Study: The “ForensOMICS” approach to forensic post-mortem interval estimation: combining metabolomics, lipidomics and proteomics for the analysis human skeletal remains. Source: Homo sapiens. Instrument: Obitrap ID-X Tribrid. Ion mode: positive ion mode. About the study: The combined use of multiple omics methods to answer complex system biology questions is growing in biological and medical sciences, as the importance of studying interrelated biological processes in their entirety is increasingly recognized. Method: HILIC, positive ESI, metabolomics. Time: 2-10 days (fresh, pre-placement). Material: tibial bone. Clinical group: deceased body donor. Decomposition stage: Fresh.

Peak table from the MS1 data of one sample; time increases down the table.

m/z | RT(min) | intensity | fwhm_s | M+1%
173.460 | 5.37 | 2.5e5 | 3 | -
247.143 | 5.37 | 2.0e5 | 5 | -
201.134 | 5.37 | 1.1e5 | 5 | -
538.344 | 5.37 | 5.6e4 | 6 | -
337.147 | 5.38 | 1.3e5 | 6 | -
252.095 | 5.38 | 5.8e4 | 6 | -
121.064 | 5.39 | 1.0e5 | 6 | -
548.727 | 5.41 | 2.3e5 | 8 | -
593.087 | 5.41 | 1.3e5 | 2 | -
298.139 | 5.41 | 1.1e5 | 9 | -
512.414 | 5.41 | 9.4e4 | 2 | -
323.132 | 5.41 | 9.4e4 | 6 | -
612.502 | 5.41 | 9.0e4 | 4 | -
800.558 | 5.41 | 9.0e4 | 2 | -
616.958 | 5.41 | 9.0e4 | 2 | -
776.484 | 5.41 | 7.3e4 | 6 | -
863.534 | 5.41 | 6.9e4 | 3 | -
666.467 | 5.41 | 6.9e4 | 2 | -
582.369 | 5.41 | 6.6e4 | 4 | -
745.584 | 5.41 | 6.4e4 | 3 | -
494.318 | 5.41 | 6.3e4 | 3 | -
378.177 | 5.41 | 6.0e4 | 6 | -
789.610 | 5.41 | 5.6e4 | 9 | -
880.612 | 5.43 | 9.0e4 | 6 | -
103.807 | 5.43 | 1.9e5 | 2 | -
104.408 | 5.43 | 1.6e5 | 4 | -
727.025 | 5.43 | 1.5e5 | 3 | -
427.229 | 5.43 | 1.2e5 | 3 | -
596.508 | 5.43 | 1.2e5 | 4 | -
126.054 | 5.44 | 4.2e5 | 7 | -
268.103 | 5.44 | 3.0e5 | 6 | -
858.099 | 5.44 | 2.7e5 | 3 | -
778.045 | 5.44 | 2.6e5 | 3 | -
563.067 | 5.44 | 2.1e5 | 10 | 114
772.613 | 5.44 | 2.0e5 | 5 | 45
734.519 | 5.44 | 2.0e5 | 6 | -
822.069 | 5.44 | 1.8e5 | 3 | -
705.011 | 5.44 | 1.8e5 | 4 | -
696.436 | 5.44 | 1.7e5 | 5 | -
728.587 | 5.44 | 1.7e5 | 5 | -
775.483 | 5.44 | 1.5e5 | 5 | 87
949.720 | 5.44 | 1.5e5 | 5 | -
660.984 | 5.44 | 1.5e5 | 3 | -
861.668 | 5.44 | 1.4e5 | 4 | -
749.036 | 5.44 | 1.4e5 | 3 | -
539.048 | 5.44 | 1.3e5 | 4 | -
744.581 | 5.44 | 1.2e5 | 7 | -
506.391 | 5.44 | 1.1e5 | 9 | -
371.227 | 5.44 | 1.1e5 | 2 | -
479.309 | 5.44 | 1.1e5 | 2 | -
901.623 | 5.44 | 9.6e4 | 9 | -
688.434 | 5.44 | 9.3e4 | 5 | -
354.177 | 5.44 | 7.1e4 | 5 | -
848.514 | 5.44 | 6.8e4 | 3 | -
816.638 | 5.47 | 4.2e5 | 2 | -
578.077 | 5.47 | 4.1e5 | 4 | -
799.555 | 5.47 | 3.9e5 | 5 | 130
426.234 | 5.47 | 3.7e5 | 4 | -
522.999 | 5.47 | 3.6e5 | 4 | -
131.162 | 5.47 | 3.1e5 | 2 | -
552.350 | 5.50 | 3.7e5 | 3 | 69
104.114 | 5.50 | 3.7e5 | 3 | -
104.097 | 5.50 | 3.7e5 | 3 | -
668.480 | 5.50 | 3.2e5 | 5 | -
104.095 | 5.50 | 3.0e5 | 6 | -
104.099 | 5.50 | 2.9e5 | 6 | -
491.374 | 5.50 | 2.8e5 | 6 | 19
202.077 | 5.50 | 2.4e5 | 4 | -
596.711 | 5.50 | 2.0e5 | 2 | -
448.216 | 5.50 | 1.8e5 | 5 | -
342.176 | 5.52 | 1.6e5 | 6 | -
104.113 | 5.53 | 3.0e5 | 6 | -
364.159 | 5.53 | 2.9e5 | 6 | -
367.197 | 5.53 | 1.7e5 | 6 | -
553.724 | 5.53 | 1.4e5 | 2 | -
146.081 | 5.53 | 1.3e5 | 5 | -
338.142 | 5.53 | 1.2e5 | 6 | -
104.120 | 5.54 | 1.6e5 | 3 | -
592.418 | 5.55 | 1.7e5 | 7 | -
325.150 | 5.55 | 6.2e4 | 10 | -
583.074 | 5.56 | 8.8e4 | 7 | -
308.121 | 5.56 | 8.1e4 | 6 | -
496.420 | 5.56 | 7.4e4 | 2 | -
607.763 | 5.56 | 6.9e4 | 2 | -
297.155 | 5.56 | 6.5e4 | 9 | -
651.789 | 5.56 | 6.2e4 | 2 | -
710.447 | 5.56 | 5.6e4 | 8 | -
171.123 | 5.57 | 8.5e4 | 5 | -
182.053 | 5.57 | 6.4e4 | 5 | -
110.071 | 5.58 | 7.9e4 | 6 | -
160.133 | 5.59 | 1.6e5 | 9 | -
217.081 | 5.59 | 8.9e4 | 7 | -
124.075 | 5.59 | 8.0e4 | 5 | -
309.116 | 5.60 | 1.5e5 | 6 | -
173.091 | 5.60 | 1.2e5 | 6 | -
228.133 | 5.60 | 5.8e4 | 8 | -
270.108 | 5.61 | 7.1e4 | 6 | -
194.117 | 5.62 | 1.5e5 | 9 | -
173.461 | 5.63 | 2.8e5 | 4 | -
233.149 | 5.66 | 1.5e5 | 6 | -
196.144 | 5.68 | 6.1e4 | 6 | -
316.197 | 5.69 | 6.4e4 | 8 | -
128.081 | 5.70 | 1.2e5 | 5 | -
238.079 | 5.70 | 8.9e4 | 11 | -
596.508 | 5.72 | 1.5e5 | 8 | -
482.404 | 5.72 | 1.4e5 | 19 | 21
832.633 | 5.72 | 1.4e5 | 11 | -
865.594 | 5.72 | 1.2e5 | 3 | -
563.736 | 5.72 | 1.2e5 | 9 | -
536.402 | 5.72 | 1.2e5 | 7 | -
700.554 | 5.72 | 1.1e5 | 8 | -
729.590 | 5.72 | 1.1e5 | 8 | -
413.214 | 5.72 | 1.1e5 | 9 | -
817.641 | 5.72 | 1.0e5 | 13 | -
666.467 | 5.72 | 1.0e5 | 3 | -
735.021 | 5.72 | 8.5e4 | 11 | -
498.266 | 5.72 | 8.2e4 | 11 | -
651.788 | 5.72 | 8.0e4 | 3 | -
848.513 | 5.72 | 7.4e4 | 3 | -
480.424 | 5.72 | 7.3e4 | 9 | -
965.715 | 5.72 | 6.9e4 | 3 | -
445.789 | 5.72 | 6.6e4 | 3 | -
284.206 | 5.72 | 6.3e4 | 10 | -
641.537 | 5.72 | 5.9e4 | 19 | -
519.040 | 5.72 | 5.7e4 | 12 | -
396.187 | 5.73 | 6.4e4 | 13 | -
368.192 | 5.74 | 3.7e5 | 7 | 20
390.174 | 5.74 | 3.0e5 | 6 | 15
275.074 | 5.74 | 2.9e5 | 7 | 10
413.250 | 5.74 | 9.9e4 | 6 | -
341.181 | 5.74 | 6.6e4 | 8 | -
579.926 | 5.77 | 3.1e5 | 19 | 9
777.542 | 5.77 | 3.0e5 | 9 | 99
836.085 | 5.77 | 2.6e5 | 9 | 59
690.493 | 5.77 | 2.4e5 | 10 | -
800.056 | 5.77 | 2.2e5 | 4 | 17
792.561 | 5.77 | 2.1e5 | 14 | 55
194.128 | 5.77 | 1.8e5 | 5 | -
876.658 | 5.77 | 1.7e5 | 6 | 36
426.245 | 5.77 | 1.6e5 | 5 | -
920.685 | 5.77 | 1.6e5 | 5 | -
622.103 | 5.77 | 1.5e5 | 6 | -
728.586 | 5.77 | 1.5e5 | 11 | -
393.209 | 5.77 | 1.5e5 | 2 | -
640.534 | 5.77 | 1.5e5 | 6 | -
822.069 | 5.77 | 1.4e5 | 9 | -
596.376 | 5.77 | 1.4e5 | 3 | -
305.156 | 5.77 | 1.3e5 | 3 | -
539.048 | 5.77 | 1.3e5 | 6 | -
356.192 | 5.77 | 1.2e5 | 8 | -
382.208 | 5.77 | 1.2e5 | 8 | -
949.719 | 5.77 | 1.2e5 | 12 | -
570.456 | 5.77 | 1.2e5 | 4 | -
552.482 | 5.77 | 1.1e5 | 8 | -
844.082 | 5.77 | 1.1e5 | 8 | -
993.746 | 5.77 | 1.1e5 | 11 | -
865.593 | 5.77 | 1.1e5 | 4 | -
214.118 | 5.77 | 1.1e5 | 6 | -
880.612 | 5.77 | 1.0e5 | 4 | -
638.971 | 5.77 | 9.8e4 | 5 | -
349.183 | 5.77 | 9.7e4 | 5 | -
945.649 | 5.77 | 8.6e4 | 3 | -
567.694 | 5.77 | 8.4e4 | 2 | -
104.110 | 5.77 | 8.0e4 | 7 | -
568.477 | 5.77 | 7.9e4 | 19 | -
923.635 | 5.77 | 7.8e4 | 9 | -
708.509 | 5.77 | 7.3e4 | 19 | -
404.190 | 5.77 | 7.2e4 | 7 | -
627.434 | 5.77 | 7.2e4 | 6 | -
887.606 | 5.77 | 6.9e4 | 5 | -
804.487 | 5.77 | 6.8e4 | 5 | -
833.636 | 5.77 | 6.7e4 | 8 | -
556.440 | 5.77 | 6.7e4 | 10 | -
479.642 | 5.77 | 6.7e4 | 5 | -
378.175 | 5.77 | 6.6e4 | 6 | -
437.235 | 5.77 | 6.4e4 | 9 | -
680.805 | 5.77 | 6.3e4 | 5 | -
651.454 | 5.77 | 6.2e4 | 9 | -
436.399 | 5.77 | 6.0e4 | 14 | -
228.170 | 5.77 | 5.9e4 | 6 | -
651.482 | 5.77 | 5.9e4 | 3 | -
909.620 | 5.77 | 5.8e4 | 8 | -
629.468 | 5.77 | 5.8e4 | 5 | -
885.546 | 5.77 | 5.7e4 | 3 | -
655.078 | 5.77 | 5.5e4 | 7 | -
157.108 | 5.79 | 1.8e5 | 6 | -
190.118 | 5.79 | 1.5e5 | 5 | -
400.218 | 5.79 | 7.9e4 | 9 | -
146.117 | 5.80 | 1.5e5 | 6 | -
143.117 | 5.82 | 6.4e4 | 8 | -
202.179 | 5.83 | 1.7e5 | 7 | -
131.081 | 5.84 | 5.9e4 | 10 | -
266.110 | 5.85 | 9.4e4 | 6 | -
814.072 | 5.88 | 3.8e5 | 3 | 18
638.469 | 5.88 | 3.3e5 | 19 | -
173.461 | 5.88 | 2.6e5 | 2 | -
594.443 | 5.88 | 2.4e5 | 3 | -
505.890 | 5.88 | 2.2e5 | 3 | 42
580.428 | 5.88 | 1.6e5 | 3 | -
607.093 | 5.88 | 1.4e5 | 2 | -
558.415 | 5.88 | 1.3e5 | 5 | -
905.693 | 5.88 | 1.2e5 | 3 | -
538.344 | 5.88 | 1.1e5 | 3 | -
528.404 | 5.88 | 1.1e5 | 11 | -
682.997 | 5.88 | 9.8e4 | 9 | -
539.281 | 5.88 | 8.9e4 | 19 | -
800.558 | 5.88 | 8.7e4 | 3 | -
583.408 | 5.88 | 8.6e4 | 3 | 66
798.497 | 5.88 | 7.9e4 | 4 | -
923.635 | 5.88 | 7.4e4 | 5 | 79
540.446 | 5.88 | 6.4e4 | 5 | -
622.394 | 5.88 | 6.2e4 | 3 | -
116.081 | 5.88 | 6.1e4 | 5 | -
888.108 | 5.88 | 6.1e4 | 8 | -
344.227 | 5.89 | 3.7e5 | 19 | -
858.098 | 5.89 | 2.5e5 | 3 | -
577.742 | 5.89 | 2.4e5 | 4 | 84
646.467 | 5.89 | 2.1e5 | 3 | -
816.638 | 5.89 | 2.0e5 | 3 | -
483.375 | 5.89 | 2.0e5 | 3 | -
513.887 | 5.89 | 2.0e5 | 8 | -
327.200 | 5.89 | 1.9e5 | 3 | -
533.716 | 5.89 | 1.8e5 | 26 | -
879.609 | 5.89 | 1.8e5 | 6 | -
821.568 | 5.89 | 1.6e5 | 6 | 59
721.504 | 5.89 | 1.5e5 | 5 | 43
901.622 | 5.89 | 1.4e5 | 4 | 112
477.308 | 5.89 | 1.4e5 | 3 | -
964.711 | 5.89 | 1.3e5 | 3 | -
565.359 | 5.89 | 1.3e5 | 3 | -
660.984 | 5.89 | 1.2e5 | 3 | -
612.424 | 5.89 | 1.1e5 | 3 | 69
568.733 | 5.89 | 1.1e5 | 9 | -
534.386 | 5.89 | 1.1e5 | 4 | -
861.667 | 5.89 | 9.8e4 | 3 | -
784.487 | 5.89 | 9.7e4 | 3 | -
597.749 | 5.89 | 9.6e4 | 3 | -
371.227 | 5.89 | 9.5e4 | 18 | -
732.458 | 5.89 | 9.1e4 | 2 | -
555.854 | 5.89 | 8.6e4 | 3 | -
163.122 | 5.89 | 8.5e4 | 8 | -
394.352 | 5.89 | 8.5e4 | 3 | -
228.145 | 5.89 | 7.5e4 | 3 | -
837.088 | 5.89 | 7.5e4 | 10 | -
351.106 | 5.89 | 7.4e4 | 7 | -
104.110 | 5.89 | 7.4e4 | 4 | -
468.388 | 5.89 | 7.2e4 | 4 | -
713.007 | 5.89 | 7.2e4 | 21 | -
656.785 | 5.89 | 7.2e4 | 4 | -
424.363 | 5.89 | 7.0e4 | 7 | -
519.041 | 5.89 | 6.8e4 | 20 | -
526.296 | 5.89 | 5.9e4 | 8 | -
642.110 | 5.89 | 5.8e4 | 4 | -
408.367 | 5.89 | 5.7e4 | 5 | -
198.123 | 5.92 | 7.5e4 | 6 | -
358.208 | 5.93 | 1.1e5 | 6 | -
166.072 | 5.93 | 2.5e5 | 6 | -
369.176 | 5.93 | 2.3e5 | 11 | -
120.055 | 5.93 | 2.1e5 | 5 | -
712.506 | 5.93 | 1.9e5 | 17 | -
668.981 | 5.93 | 8.8e4 | 7 | -
627.100 | 5.93 | 7.7e4 | 9 | -
651.119 | 5.93 | 7.6e4 | 7 | -
371.203 | 5.93 | 7.5e4 | 6 | -
357.176 | 5.93 | 6.8e4 | 7 | -
789.610 | 5.93 | 6.3e4 | 2 | -
130.097 | 5.94 | 3.3e5 | 3 | -
498.266 | 5.94 | 8.8e4 | 8 | 24
336.135 | 5.94 | 7.1e4 | 7 | -
408.185 | 5.97 | 2.2e5 | 11 | -
130.049 | 5.98 | 5.9e4 | 8 | -
645.965 | 6.01 | 4.1e5 | 48 | -
734.018 | 6.01 | 3.8e5 | 3 | -
535.399 | 6.01 | 3.5e5 | 18 | 88
835.584 | 6.01 | 3.2e5 | 3 | -
231.144 | 6.01 | 2.2e5 | 5 | -
563.067 | 6.01 | 2.2e5 | 3 | -
439.229 | 6.01 | 2.1e5 | 5 | 18
270.144 | 6.01 | 1.8e5 | 10 | -
611.386 | 6.01 | 1.8e5 | 2 | -
602.441 | 6.01 | 1.8e5 | 2 | -
386.203 | 6.01 | 1.7e5 | 13 | -
433.283 | 6.01 | 1.5e5 | 2 | -
534.051 | 6.01 | 1.5e5 | 4 | -
176.102 | 6.01 | 1.5e5 | 5 | -
118.086 | 6.01 | 1.5e5 | 25 | -
593.086 | 6.01 | 1.5e5 | 2 | -
554.057 | 6.01 | 1.5e5 | 2 | 59
461.211 | 6.01 | 1.4e5 | 4 | 35
364.149 | 6.01 | 1.4e5 | 8 | 32
292.126 | 6.01 | 1.4e5 | 9 | -
285.155 | 6.01 | 1.3e5 | 5 | -
286.139 | 6.01 | 1.2e5 | 9 | -
771.049 | 6.01 | 1.2e5 | 2 | -
858.600 | 6.01 | 1.1e5 | 3 | 55
202.107 | 6.01 | 1.1e5 | 5 | -
616.958 | 6.01 | 1.0e5 | 3 | -
612.503 | 6.01 | 9.8e4 | 2 | -
508.456 | 6.01 | 9.8e4 | 4 | -
469.360 | 6.01 | 9.8e4 | 3 | -
800.558 | 6.01 | 9.7e4 | 2 | -
773.615 | 6.01 | 9.6e4 | 2 | -
194.128 | 6.01 | 9.6e4 | 5 | -
307.137 | 6.01 | 9.4e4 | 6 | -
201.134 | 6.01 | 9.3e4 | 5 | -
496.419 | 6.01 | 9.1e4 | 2 | -
784.488 | 6.01 | 8.7e4 | 3 | -
156.101 | 6.01 | 8.5e4 | 10 | -
332.330 | 6.01 | 8.2e4 | 3 | -
452.394 | 6.01 | 7.9e4 | 7 | -
690.994 | 6.01 | 7.9e4 | 4 | -
653.412 | 6.01 | 7.7e4 | 2 | -
345.231 | 6.01 | 7.3e4 | 2 | -
327.380 | 6.01 | 7.1e4 | 3 | -
512.414 | 6.01 | 6.9e4 | 11 | -
757.034 | 6.01 | 6.8e4 | 2 | -
514.389 | 6.01 | 6.3e4 | 13 | -
171.112 | 6.01 | 6.2e4 | 6 | -
789.609 | 6.01 | 6.1e4 | 3 | -
906.697 | 6.01 | 5.6e4 | 8 | -
173.460 | 6.02 | 1.1e5 | 3 | -
308.121 | 6.02 | 5.7e4 | 6 | -
272.123 | 6.05 | 1.7e5 | 10 | -
294.105 | 6.05 | 1.0e5 | 12 | -
483.877 | 6.05 | 8.3e4 | 12 | -
197.091 | 6.05 | 8.0e4 | 8 | -
286.186 | 6.06 | 5.8e4 | 6 | -
524.281 | 6.07 | 6.5e4 | 10 | -
159.076 | 6.08 | 6.3e4 | 6 | -
349.183 | 6.09 | 8.1e4 | 3 | -
327.165 | 6.09 | 6.2e4 | 11 | -
472.251 | 6.10 | 8.5e4 | 7 | -
231.169 | 6.10 | 7.7e4 | 6 | -
173.462 | 6.10 | 7.6e4 | 2 | -
252.094 | 6.13 | 1.6e5 | 7 | -
131.094 | 6.14 | 1.1e5 | 5 | -
601.939 | 6.16 | 3.9e5 | 30 | -
278.110 | 6.16 | 3.7e5 | 10 | -
616.456 | 6.16 | 3.6e5 | 11 | -
564.357 | 6.16 | 3.6e5 | 45 | -
239.102 | 6.16 | 3.2e5 | 10 | 9
608.383 | 6.16 | 2.9e5 | 16 | 29
775.482 | 6.16 | 2.9e5 | 2 | -
687.932 | 6.16 | 2.8e5 | 3 | -
857.596 | 6.16 | 2.7e5 | 5 | -
668.480 | 6.16 | 2.7e5 | 4 | -
555.352 | 6.16 | 2.6e5 | 2 | -
283.174 | 6.16 | 2.4e5 | 31 | -
592.752 | 6.16 | 2.2e5 | 7 | -
624.454 | 6.16 | 2.2e5 | 13 | -
550.417 | 6.16 | 2.1e5 | 3 | -
304.299 | 6.16 | 2.1e5 | 11 | -
652.409 | 6.16 | 2.0e5 | 48 | -
511.326 | 6.16 | 1.9e5 | 2 | 31
621.768 | 6.16 | 1.9e5 | 2 | -
822.069 | 6.16 | 1.7e5 | 2 | -
607.427 | 6.16 | 1.7e5 | 4 | -
533.339 | 6.16 | 1.6e5 | 33 | -
611.385 | 6.16 | 1.6e5 | 2 | -
749.036 | 6.16 | 1.5e5 | 3 | -
406.169 | 6.16 | 1.5e5 | 7 | 15
660.984 | 6.16 | 1.5e5 | 2 | -
666.420 | 6.16 | 1.5e5 | 2 | -
705.010 | 6.16 | 1.5e5 | 11 | -
756.532 | 6.16 | 1.4e5 | 14 | -
843.581 | 6.16 | 1.3e5 | 4 | 110
426.234 | 6.16 | 1.3e5 | 8 | -
901.622 | 6.16 | 1.3e5 | 9 | -
539.382 | 6.16 | 1.3e5 | 8 | 75
491.875 | 6.16 | 1.3e5 | 10 | -
300.201 | 6.16 | 1.2e5 | 49 | -
549.060 | 6.16 | 1.2e5 | 9 | -
524.372 | 6.16 | 1.2e5 | 2 | -
568.399 | 6.16 | 1.2e5 | 11 | -
656.529 | 6.16 | 1.2e5 | 3 | -
622.439 | 6.16 | 1.1e5 | 11 | -
866.095 | 6.16 | 1.1e5 | 2 | -
788.607 | 6.16 | 1.0e5 | 28 | -
290.116 | 6.16 | 9.7e4 | 6 | -
594.945 | 6.16 | 8.8e4 | 11 | -
228.170 | 6.16 | 8.4e4 | 5 | -
230.113 | 6.16 | 8.4e4 | 6 | -
636.444 | 6.16 | 8.3e4 | 12 | -
646.969 | 6.16 | 8.1e4 | 11 | -
864.533 | 6.16 | 8.1e4 | 4 | -
716.434 | 6.16 | 7.9e4 | 10 | -
483.407 | 6.16 | 7.2e4 | 4 | -
301.186 | 6.16 | 7.2e4 | 9 | -
283.139 | 6.16 | 6.8e4 | 4 | -
614.481 | 6.16 | 6.7e4 | 10 | -
415.291 | 6.16 | 6.1e4 | 9 | -
342.176 | 6.16 | 5.7e4 | 6 | -
401.763 | 6.16 | 5.6e4 | 8 | -
701.558 | 6.16 | 5.6e4 | 2 | -
173.460 | 6.18 | 1.9e5 | 4 | -
196.069 | 6.18 | 9.7e4 | 5 | -
211.107 | 6.18 | 7.9e4 | 15 | -
437.235 | 6.18 | 6.8e4 | 14 | -
149.128 | 6.21 | 2.5e5 | 6 | -
577.365 | 6.21 | 2.1e5 | 16 | -
